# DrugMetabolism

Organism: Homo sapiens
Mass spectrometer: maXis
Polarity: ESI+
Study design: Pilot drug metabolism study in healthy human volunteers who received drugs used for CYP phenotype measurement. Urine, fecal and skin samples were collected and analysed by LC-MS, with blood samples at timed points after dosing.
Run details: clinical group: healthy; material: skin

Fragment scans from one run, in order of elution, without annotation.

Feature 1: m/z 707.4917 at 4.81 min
704.532 1
707.492 100

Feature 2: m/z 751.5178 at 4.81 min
748.566 1
751.518 100

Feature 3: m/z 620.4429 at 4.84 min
619.439 100
620.442 31

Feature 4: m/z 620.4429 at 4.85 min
540.004 2
620.443 100

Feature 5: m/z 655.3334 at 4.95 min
89.055 2
133.082 3
147.042 1
177.108 2
221.137 1
265.167 1
597.471 1
641.474 1
653.435 1
655.334 100

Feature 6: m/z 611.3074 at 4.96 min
89.054 2
133.084 2
177.111 1
221.134 1
329.309 1
415.253 1
553.436 1
597.458 1
608.346 1
611.308 100

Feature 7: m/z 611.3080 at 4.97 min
87.040 1
89.055 1
133.083 4
147.044 1
177.109 3
415.254 2
416.260 1
597.456 1
609.401 1
611.307 100

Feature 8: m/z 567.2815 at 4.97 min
89.055 2
133.082 3
177.109 1
371.232 1
383.329 1
384.332 2
509.403 1
553.428 2
565.373 1
567.281 100

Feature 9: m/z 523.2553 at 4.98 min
85.096 1
89.052 1
99.114 1
133.083 3
177.110 3
327.202 2
465.383 1
509.406 4
521.342 1
523.255 100

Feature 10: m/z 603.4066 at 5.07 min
129.069 1
133.083 1
162.987 1
163.072 1
365.134 2
600.408 1
601.329 1
601.373 4
601.415 5
603.408 100

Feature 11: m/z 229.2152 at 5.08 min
81.072 9
83.081 8
85.097 14
103.071 24
117.083 8
135.115 9
149.129 11
191.213 8
209.186 10
229.218 100

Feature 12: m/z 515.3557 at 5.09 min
303.183 1
371.259 1
397.269 2
398.277 2
439.282 1
455.318 2
513.195 1
513.356 18
515.356 100

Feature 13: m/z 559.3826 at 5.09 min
135.109 1
203.110 1
444.765 1
505.394 1
556.372 1
556.900 1
557.269 4
557.340 5
557.391 7
559.381 100

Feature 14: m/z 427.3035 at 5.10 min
179.067 1
225.075 3
281.140 1
309.278 11
310.278 1
324.325 1
391.302 1
409.326 1
425.322 1
427.303 100

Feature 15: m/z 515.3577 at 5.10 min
157.100 2
397.269 10
439.282 2
455.312 6
512.368 2
513.354 45
515.355 100

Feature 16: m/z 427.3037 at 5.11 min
197.081 3
225.073 11
243.084 3
281.137 3
299.148 3
309.279 9
355.216 3
383.370 3
411.364 5
427.303 100

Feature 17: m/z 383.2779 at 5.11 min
324.325 81
325.333 10
381.384 12
383.278 100

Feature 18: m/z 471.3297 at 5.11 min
135.079 3
207.175 4
209.188 7
269.244 4
293.287 3
437.342 3
455.363 4
469.330 6
469.362 8
471.330 100

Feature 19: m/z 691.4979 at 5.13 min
333.281 1
365.134 1
451.274 2
573.304 1
688.400 1
688.449 1
688.524 1
689.446 3
689.935 1
691.497 100

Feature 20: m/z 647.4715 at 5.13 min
245.164 1
295.267 1
337.103 8
338.114 1
644.424 2
645.410 3
645.461 3
645.861 1
645.904 1
647.469 100

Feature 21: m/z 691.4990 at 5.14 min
179.109 1
281.262 1
510.418 3
528.436 1
574.856 1
673.446 1
687.460 1
688.472 2
689.439 5
691.498 100

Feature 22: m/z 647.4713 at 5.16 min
281.252 2
337.103 12
439.340 1
644.437 2
644.511 1
644.882 1
645.142 1
645.400 4
645.453 5
647.471 100

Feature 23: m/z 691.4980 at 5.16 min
281.251 1
337.102 2
387.289 1
510.410 3
511.426 1
687.468 1
688.464 4
688.935 1
689.445 6
691.496 100

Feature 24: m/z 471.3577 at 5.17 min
189.161 2
383.329 2
409.306 2
425.342 4
426.349 2
453.334 19
454.337 5
455.347 2
469.334 4
471.363 100

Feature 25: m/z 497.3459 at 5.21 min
89.054 1
255.232 1
365.194 2
385.142 1
439.203 2
477.335 1
495.258 19
495.345 5
497.345 100

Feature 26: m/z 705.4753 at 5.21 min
337.110 1
365.140 2
366.145 1
701.940 2
702.436 1
702.492 2
702.937 1
703.444 3
703.489 4
705.475 100

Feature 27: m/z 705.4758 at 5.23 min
177.110 1
221.145 1
365.138 2
366.138 1
701.485 1
702.485 3
703.426 3
703.467 2
703.525 1
705.475 100

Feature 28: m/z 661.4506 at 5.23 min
449.300 1
657.448 1
657.911 1
658.424 1
659.439 2
659.464 2
661.450 100

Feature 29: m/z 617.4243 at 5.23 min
331.954 1
393.968 1
415.973 1
477.994 2
540.003 6
558.017 2
614.431 1
615.391 2
615.430 3
617.424 100

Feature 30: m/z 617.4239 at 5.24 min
245.935 1
415.972 2
475.988 1
477.990 2
540.004 5
558.015 2
614.413 1
615.403 1
615.446 2
617.424 100
